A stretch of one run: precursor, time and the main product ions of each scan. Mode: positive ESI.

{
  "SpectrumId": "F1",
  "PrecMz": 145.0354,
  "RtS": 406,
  "data": [[60.9871, 36], [62.9297, 229], [78.9976, 65], [84.9602, 52], [97.0080, 108], [103.9559, 64], [104.0090, 55], [121.9663, 469], [122.0193, 1000], [145.0352, 242]]
}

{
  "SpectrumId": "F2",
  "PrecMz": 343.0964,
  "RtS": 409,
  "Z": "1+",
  "data": [[56.9655, 687], [105.0338, 186], [129.0224, 106], [131.0379, 174], [147.0329, 118], [149.0485, 416], [163.0751, 118], [172.0646, 70], [197.0122, 278], [220.0276, 71], [235.0630, 107], [253.0743, 742], [271.0848, 327], [276.0897, 175], [279.0536, 562], [297.0639, 1000], [302.0696, 282], [320.0795, 269]]
}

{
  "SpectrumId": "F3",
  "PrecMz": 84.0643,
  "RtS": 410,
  "data": [[56.0502, 1000], [70.9618, 172], [79.0902, 38]]
}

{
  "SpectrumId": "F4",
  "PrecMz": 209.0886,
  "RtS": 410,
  "data": [[56.9656, 80], [57.0706, 61], [69.0703, 26], [84.9602, 1000], [85.9635, 143], [95.0857, 29], [102.9706, 128], [107.0859, 25], [120.9809, 36], [125.9867, 120], [126.9895, 23], [143.9969, 139], [145.0003, 28], [150.0640, 22], [167.0123, 65], [168.0159, 25]]
}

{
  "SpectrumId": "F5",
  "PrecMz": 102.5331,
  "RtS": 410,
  "data": [[56.9655, 1000], [70.0130, 136], [79.0184, 445], [88.0235, 245]]
}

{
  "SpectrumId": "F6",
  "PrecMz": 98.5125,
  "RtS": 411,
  "data": [[56.0501, 21], [56.9655, 1000], [57.0454, 31], [69.9378, 52], [69.9420, 75], [70.0656, 32]]
}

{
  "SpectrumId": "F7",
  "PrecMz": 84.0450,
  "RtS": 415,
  "data": [[53.0395, 8], [56.0502, 220], [73.0449, 8], [84.0449, 1000]]
}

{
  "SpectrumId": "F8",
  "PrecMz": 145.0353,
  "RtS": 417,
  "data": [[62.9298, 308], [78.9976, 49], [84.9602, 42], [97.0078, 118], [103.9559, 82], [104.0089, 24], [120.0233, 21], [121.9662, 668], [122.0193, 1000], [140.0298, 20], [145.0349, 274]]
}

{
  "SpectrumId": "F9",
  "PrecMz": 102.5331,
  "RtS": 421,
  "data": [[56.9655, 1000], [70.0131, 86], [79.0183, 496], [88.0235, 256]]
}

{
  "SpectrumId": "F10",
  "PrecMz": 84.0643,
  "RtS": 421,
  "data": [[51.9420, 34], [55.0185, 34], [56.0502, 1000]]
}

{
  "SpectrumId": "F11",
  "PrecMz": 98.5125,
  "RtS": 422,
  "data": [[56.9655, 1000], [57.0454, 69], [70.0657, 42]]
}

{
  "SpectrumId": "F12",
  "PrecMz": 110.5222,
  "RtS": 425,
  "data": [[56.9655, 97], [60.0452, 44], [69.0453, 60], [70.0655, 26], [72.9376, 68], [77.9992, 128], [78.9995, 25], [79.0183, 46], [83.0610, 27], [87.0045, 1000], [88.0047, 232], [88.0236, 93], [90.9481, 40], [96.0097, 131], [97.0099, 127], [97.0288, 33], [99.0136, 58]]
}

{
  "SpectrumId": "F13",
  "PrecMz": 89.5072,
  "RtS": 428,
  "data": [[61.0291, 231], [72.0450, 82], [72.0813, 1000]]
}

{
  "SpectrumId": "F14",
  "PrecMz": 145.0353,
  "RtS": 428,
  "data": [[60.9872, 38], [62.9297, 399], [78.9976, 92], [84.9601, 72], [97.0080, 132], [103.9557, 145], [104.0090, 36], [121.9662, 983], [122.0194, 1000], [140.0298, 24], [145.0351, 219]]
}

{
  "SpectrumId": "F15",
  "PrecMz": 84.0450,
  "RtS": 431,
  "data": [[56.0502, 197], [84.0449, 1000]]
}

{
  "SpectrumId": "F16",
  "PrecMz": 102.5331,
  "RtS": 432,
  "data": [[56.9655, 1000], [70.0131, 110], [79.0184, 448], [88.0237, 216]]
}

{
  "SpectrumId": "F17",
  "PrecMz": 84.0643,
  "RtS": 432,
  "data": [[56.0502, 1000]]
}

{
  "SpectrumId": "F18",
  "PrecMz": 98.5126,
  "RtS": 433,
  "data": [[55.0549, 46], [56.0502, 24], [56.9655, 1000], [57.0454, 44], [70.0659, 87]]
}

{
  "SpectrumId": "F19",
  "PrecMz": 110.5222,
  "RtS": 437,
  "data": [[56.9655, 82], [60.0451, 39], [69.0454, 72], [69.0705, 38], [70.0658, 26], [72.9376, 93], [77.9992, 133], [83.0609, 24], [87.0045, 1000], [88.0046, 254], [88.0235, 98], [90.9480, 46], [96.0097, 148], [97.0099, 123], [97.0289, 34], [99.0136, 67]]
}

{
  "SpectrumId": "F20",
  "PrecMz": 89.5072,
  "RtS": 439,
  "data": [[50.9757, 53], [61.0292, 247], [72.0448, 48], [72.0813, 1000]]
}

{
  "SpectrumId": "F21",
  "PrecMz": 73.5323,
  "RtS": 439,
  "data": [[56.0502, 1000], [57.0342, 309], [57.5050, 169], [63.1393, 170]]
}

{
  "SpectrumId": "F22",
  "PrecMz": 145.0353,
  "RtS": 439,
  "data": [[62.9297, 499], [78.9976, 38], [84.9601, 37], [97.0079, 108], [103.9557, 150], [121.9662, 1000], [122.0192, 640], [145.0352, 165]]
}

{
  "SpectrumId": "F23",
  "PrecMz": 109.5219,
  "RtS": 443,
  "data": [[67.0549, 24], [69.0454, 32], [72.9377, 37], [77.9992, 118], [86.0068, 39], [87.0045, 1000], [90.9481, 36], [96.0097, 134], [98.0139, 40]]
}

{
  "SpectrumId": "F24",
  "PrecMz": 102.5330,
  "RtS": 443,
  "data": [[56.9655, 1000], [70.0131, 87], [79.0184, 353], [88.0236, 193]]
}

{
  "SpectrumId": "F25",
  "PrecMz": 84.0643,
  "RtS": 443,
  "data": [[50.9999, 37], [56.0502, 1000], [67.0551, 47]]
}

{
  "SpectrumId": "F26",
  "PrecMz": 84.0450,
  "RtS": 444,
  "data": [[56.0502, 227], [84.0449, 1000]]
}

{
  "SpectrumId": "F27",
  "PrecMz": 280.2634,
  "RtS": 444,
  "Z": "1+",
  "data": [[55.0549, 541], [57.0706, 226], [67.0547, 564], [69.0704, 712], [81.0704, 1000], [83.0860, 445], [91.0545, 201], [93.0701, 272], [95.0858, 788], [97.1016, 329], [109.1013, 370], [119.0856, 188], [121.1015, 185], [133.1009, 195], [150.0268, 176], [245.2260, 415], [263.2365, 871], [280.2624, 794]]
}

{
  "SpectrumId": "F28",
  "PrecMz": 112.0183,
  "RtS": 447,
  "data": [[56.9655, 193], [68.0082, 53], [69.0452, 49], [70.0293, 43], [70.0658, 39], [77.0133, 210], [86.0182, 52], [88.0045, 82], [89.0024, 1000], [95.0243, 45], [98.0077, 694], [101.0111, 64], [112.0181, 156]]
}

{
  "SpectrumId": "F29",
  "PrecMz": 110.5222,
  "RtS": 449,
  "data": [[56.9655, 50], [60.0451, 43], [69.0454, 75], [72.9376, 66], [77.9991, 124], [79.0182, 22], [87.0045, 1000], [88.0047, 348], [88.0234, 65], [90.9480, 55], [96.0097, 128], [97.0099, 207], [97.0288, 35], [99.0139, 86]]
}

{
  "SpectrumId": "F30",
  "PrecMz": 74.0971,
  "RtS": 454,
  "data": [[56.0502, 135], [57.0342, 56], [57.0706, 10], [69.7206, 84], [74.0970, 1000]]
}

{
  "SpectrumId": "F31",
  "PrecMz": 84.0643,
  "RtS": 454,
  "data": [[56.0502, 1000]]
}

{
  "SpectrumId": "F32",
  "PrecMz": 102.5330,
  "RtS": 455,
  "data": [[56.9655, 1000], [70.0134, 108], [79.0184, 325], [88.0238, 135]]
}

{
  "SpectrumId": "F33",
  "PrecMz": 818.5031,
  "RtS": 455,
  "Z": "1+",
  "data": [[67.0548, 17], [69.0706, 17], [79.0547, 19], [91.0546, 21], [107.0489, 20], [108.0812, 18], [113.0601, 18], [203.0533, 15], [247.1301, 712], [276.2677, 24], [370.1985, 419], [463.3037, 114], [478.3113, 98], [506.3086, 77], [552.4026, 24], [568.3984, 60], [730.4485, 492], [818.5015, 1000]]
}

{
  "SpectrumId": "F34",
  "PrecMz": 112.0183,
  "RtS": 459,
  "data": [[55.0185, 28], [56.9655, 72], [59.9308, 26], [61.0404, 30], [70.0657, 39], [77.0134, 74], [84.0566, 39], [84.0635, 28], [84.0815, 47], [88.0050, 66], [89.0025, 1000], [95.0243, 115], [97.0102, 33], [98.0076, 481], [101.0112, 43], [106.9112, 33], [107.0128, 41], [112.0181, 198]]
}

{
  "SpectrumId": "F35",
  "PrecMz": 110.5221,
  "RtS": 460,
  "data": [[56.9655, 58], [60.0451, 46], [69.0453, 97], [70.0658, 37], [72.9376, 72], [77.9992, 134], [87.0045, 1000], [88.0046, 472], [88.0235, 75], [90.9478, 56], [96.0096, 128], [97.0098, 267], [99.0138, 95]]
}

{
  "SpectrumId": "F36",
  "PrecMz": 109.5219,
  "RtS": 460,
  "data": [[67.0548, 24], [69.0455, 42], [72.9376, 40], [77.9993, 135], [86.0067, 30], [87.0045, 1000], [90.9483, 32], [93.0452, 21], [96.0097, 122], [98.0138, 63], [99.0141, 20]]
}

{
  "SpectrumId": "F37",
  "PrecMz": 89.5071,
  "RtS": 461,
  "data": [[61.0290, 259], [72.0448, 60], [72.0814, 1000]]
}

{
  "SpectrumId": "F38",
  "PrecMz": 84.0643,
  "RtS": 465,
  "data": [[56.0503, 1000]]
}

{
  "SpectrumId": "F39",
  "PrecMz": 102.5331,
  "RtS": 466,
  "data": [[56.9655, 1000], [70.0132, 173], [79.0184, 303], [88.0234, 156]]
}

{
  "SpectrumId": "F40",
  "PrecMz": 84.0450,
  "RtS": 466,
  "data": [[56.0502, 208], [84.0449, 1000]]
}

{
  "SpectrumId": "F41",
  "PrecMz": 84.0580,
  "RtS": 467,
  "data": [[56.0503, 639], [67.0550, 27], [69.9826, 159], [69.9868, 73], [84.0560, 1000]]
}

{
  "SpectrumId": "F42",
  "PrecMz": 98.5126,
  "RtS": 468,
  "data": [[56.0504, 72], [56.9655, 1000], [57.0455, 411], [70.0658, 225]]
}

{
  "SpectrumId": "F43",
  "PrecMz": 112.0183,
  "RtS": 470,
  "data": [[56.0503, 25], [56.9655, 47], [68.0084, 28], [70.0658, 27], [71.0007, 101], [77.0133, 33], [79.9972, 21], [84.0813, 47], [88.0047, 45], [89.0024, 1000], [98.0076, 526], [100.0126, 24], [101.0116, 30], [112.0182, 279]]
}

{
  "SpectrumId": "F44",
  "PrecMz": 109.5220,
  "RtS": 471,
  "data": [[69.0454, 59], [72.9377, 53], [77.9992, 148], [86.0069, 34], [87.0044, 1000], [90.9482, 31], [96.0097, 111], [98.0139, 86]]
}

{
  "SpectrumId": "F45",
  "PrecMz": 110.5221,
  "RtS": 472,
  "data": [[56.9655, 38], [69.0453, 105], [70.0658, 34], [72.9377, 58], [77.9992, 132], [78.9992, 35], [83.0609, 29], [87.0044, 1000], [88.0046, 598], [90.9480, 48], [93.0450, 41], [96.0097, 121], [97.0099, 369], [99.0138, 112]]
}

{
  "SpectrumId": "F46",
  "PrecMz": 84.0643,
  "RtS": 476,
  "data": [[56.0502, 1000]]
}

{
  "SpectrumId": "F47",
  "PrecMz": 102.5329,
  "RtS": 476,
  "data": [[56.9655, 1000], [70.0131, 136], [79.0185, 458], [88.0237, 225]]
}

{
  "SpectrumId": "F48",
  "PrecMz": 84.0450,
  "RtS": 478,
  "data": [[56.0502, 213], [65.9212, 9], [74.0493, 10], [84.0449, 1000]]
}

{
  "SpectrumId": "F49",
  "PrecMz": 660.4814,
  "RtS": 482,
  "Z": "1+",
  "data": [[136.1607, 28], [187.8586, 25], [212.7798, 32], [251.1614, 243], [301.8487, 30], [315.9473, 31], [409.0938, 29], [542.4231, 43], [572.4285, 626], [660.4805, 1000]]
}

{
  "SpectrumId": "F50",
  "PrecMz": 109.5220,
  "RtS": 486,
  "data": [[67.0548, 33], [69.0453, 94], [72.9376, 40], [74.9982, 29], [77.9992, 129], [86.0068, 39], [87.0045, 1000], [90.9479, 29], [93.0450, 41], [96.0095, 76], [98.0139, 85]]
}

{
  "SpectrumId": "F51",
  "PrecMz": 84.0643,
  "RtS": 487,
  "data": [[54.0283, 58], [56.0502, 1000], [67.0548, 54], [71.9146, 186]]
}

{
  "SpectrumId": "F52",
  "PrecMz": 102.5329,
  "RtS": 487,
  "data": [[56.9655, 1000], [70.0132, 102], [74.0972, 21], [79.0183, 367], [88.0234, 167]]
}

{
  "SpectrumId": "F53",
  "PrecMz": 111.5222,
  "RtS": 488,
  "data": [[55.0551, 40], [70.0658, 36], [78.9995, 48], [88.0046, 1000], [89.0023, 372], [97.0099, 688], [98.0075, 276], [98.9620, 29]]
}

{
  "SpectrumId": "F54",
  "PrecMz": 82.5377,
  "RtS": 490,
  "data": [[51.3082, 86], [55.0550, 132], [56.0502, 1000], [62.6500, 67], [69.8222, 711]]
}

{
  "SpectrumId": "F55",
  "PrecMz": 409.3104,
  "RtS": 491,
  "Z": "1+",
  "data": [[55.0551, 121], [57.0705, 72], [69.0705, 260], [81.0703, 123], [83.0860, 175], [95.0856, 108], [97.0650, 80], [105.0701, 70], [107.0856, 75], [109.1012, 104], [119.0853, 100], [143.0856, 61], [145.1011, 40], [161.1322, 59], [171.1164, 70], [201.1272, 67], [229.1577, 95], [409.3081, 1000]]
}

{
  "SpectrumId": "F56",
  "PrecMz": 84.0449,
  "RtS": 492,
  "data": [[56.0502, 237], [84.0449, 1000]]
}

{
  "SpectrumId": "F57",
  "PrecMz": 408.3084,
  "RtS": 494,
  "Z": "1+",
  "data": [[73.0548, 33], [81.0190, 906], [94.0266, 397], [108.0420, 51], [122.0577, 40], [136.0732, 99], [150.0889, 130], [164.1045, 164], [178.1204, 155], [192.1367, 44], [206.1514, 132], [221.1751, 275], [236.1615, 192], [248.1614, 40], [250.1773, 1000], [266.1719, 357], [362.3037, 48], [406.2934, 41]]
}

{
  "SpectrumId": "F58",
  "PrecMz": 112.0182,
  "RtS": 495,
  "data": [[56.9655, 21], [70.0655, 22], [79.9972, 32], [88.0046, 82], [89.0023, 1000], [98.0075, 704], [100.0137, 69], [101.0114, 59], [107.0126, 25], [112.0180, 329]]
}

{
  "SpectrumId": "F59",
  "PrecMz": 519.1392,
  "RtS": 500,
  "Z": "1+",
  "data": [[73.0473, 295], [91.0577, 575], [114.0732, 156], [149.0446, 269], [167.0552, 460], [190.0712, 65], [225.0414, 137], [239.0955, 73], [266.9990, 192], [281.0493, 152], [283.0298, 216], [285.0101, 28], [299.0609, 1000], [322.0760, 29], [344.9759, 256], [359.0273, 86], [367.9898, 38], [415.0363, 203]]
}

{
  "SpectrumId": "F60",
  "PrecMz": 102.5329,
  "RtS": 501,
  "data": [[51.9827, 20], [56.9655, 1000], [60.0451, 31], [70.0130, 103], [71.0352, 33], [79.0184, 388], [88.0236, 186]]
}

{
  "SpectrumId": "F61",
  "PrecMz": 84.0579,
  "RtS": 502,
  "data": [[53.9866, 27], [56.0502, 544], [84.0559, 1000]]
}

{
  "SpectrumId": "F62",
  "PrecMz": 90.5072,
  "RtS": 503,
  "data": [[60.9830, 39], [72.0813, 1000]]
}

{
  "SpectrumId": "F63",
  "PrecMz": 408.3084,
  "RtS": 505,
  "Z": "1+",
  "data": [[81.0190, 1000], [94.0268, 367], [108.0421, 72], [150.0883, 108], [164.1039, 53], [171.8282, 62], [172.8829, 53], [178.1204, 90], [192.1353, 97], [221.1748, 222], [236.1620, 253], [250.1773, 903], [260.2488, 56], [266.1707, 228], [296.1163, 52], [299.1253, 52], [308.7189, 52], [363.1223, 52]]
}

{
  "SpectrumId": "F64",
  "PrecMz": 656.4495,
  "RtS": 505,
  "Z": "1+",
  "data": [[70.0164, 14], [247.1303, 670], [493.4164, 14], [538.3881, 117], [568.3967, 652], [656.4490, 1000]]
}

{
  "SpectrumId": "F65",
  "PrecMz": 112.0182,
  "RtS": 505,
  "data": [[79.9972, 25], [88.0046, 69], [89.0023, 1000], [97.0101, 22], [98.0076, 531], [100.0120, 22], [101.0117, 23], [107.0124, 40], [112.0181, 386]]
}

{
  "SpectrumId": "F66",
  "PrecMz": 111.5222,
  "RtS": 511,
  "data": [[57.9354, 39], [70.0658, 111], [78.9995, 49], [88.0046, 1000], [89.0023, 506], [97.0099, 522], [98.0075, 244], [100.0130, 53], [106.0149, 48]]
}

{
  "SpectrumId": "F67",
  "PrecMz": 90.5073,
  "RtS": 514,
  "data": [[65.0392, 57], [71.9106, 82], [72.0813, 1000]]
}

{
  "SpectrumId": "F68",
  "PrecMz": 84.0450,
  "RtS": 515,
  "data": [[56.0502, 210], [57.0535, 20], [57.0708, 12], [84.0449, 1000]]
}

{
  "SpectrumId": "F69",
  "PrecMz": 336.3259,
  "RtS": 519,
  "data": [[55.0549, 562], [57.0706, 225], [67.0548, 559], [69.0704, 793], [79.0547, 160], [81.0703, 889], [83.0859, 666], [93.0703, 213], [95.0860, 759], [97.1015, 421], [109.1012, 506], [121.1013, 226], [123.1168, 274], [135.1168, 240], [224.1276, 178], [301.2891, 230], [319.2992, 1000], [336.3243, 590]]
}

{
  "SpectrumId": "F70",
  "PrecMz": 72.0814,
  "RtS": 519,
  "data": [[54.0344, 10], [55.0187, 24], [55.0550, 436], [57.0580, 111], [58.7891, 11], [72.0813, 1000]]
}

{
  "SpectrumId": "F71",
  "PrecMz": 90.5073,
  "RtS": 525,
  "data": [[65.0393, 48], [72.0813, 1000], [73.0652, 44]]
}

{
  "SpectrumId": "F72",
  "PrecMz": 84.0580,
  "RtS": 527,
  "data": [[56.0502, 490], [57.0536, 317], [67.0549, 25], [84.0560, 1000]]
}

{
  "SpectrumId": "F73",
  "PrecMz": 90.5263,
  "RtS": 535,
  "data": [[51.0443, 91], [65.0393, 142], [72.0814, 1000], [76.0618, 96]]
}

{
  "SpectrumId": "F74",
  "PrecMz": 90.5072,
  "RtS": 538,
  "data": [[72.0813, 1000], [77.8898, 47]]
}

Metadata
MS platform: Q Exactive Plus
Preparation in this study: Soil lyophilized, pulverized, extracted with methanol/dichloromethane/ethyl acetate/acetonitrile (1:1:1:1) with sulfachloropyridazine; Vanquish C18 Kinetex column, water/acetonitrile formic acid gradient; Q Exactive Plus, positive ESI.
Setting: city: Etters
Material: backyard soil
Method: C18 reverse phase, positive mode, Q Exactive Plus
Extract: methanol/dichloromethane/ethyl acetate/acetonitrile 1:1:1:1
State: PA
Study: Universtiy of Oklahoma USA soils 2019
Keywords: soil, citizen science
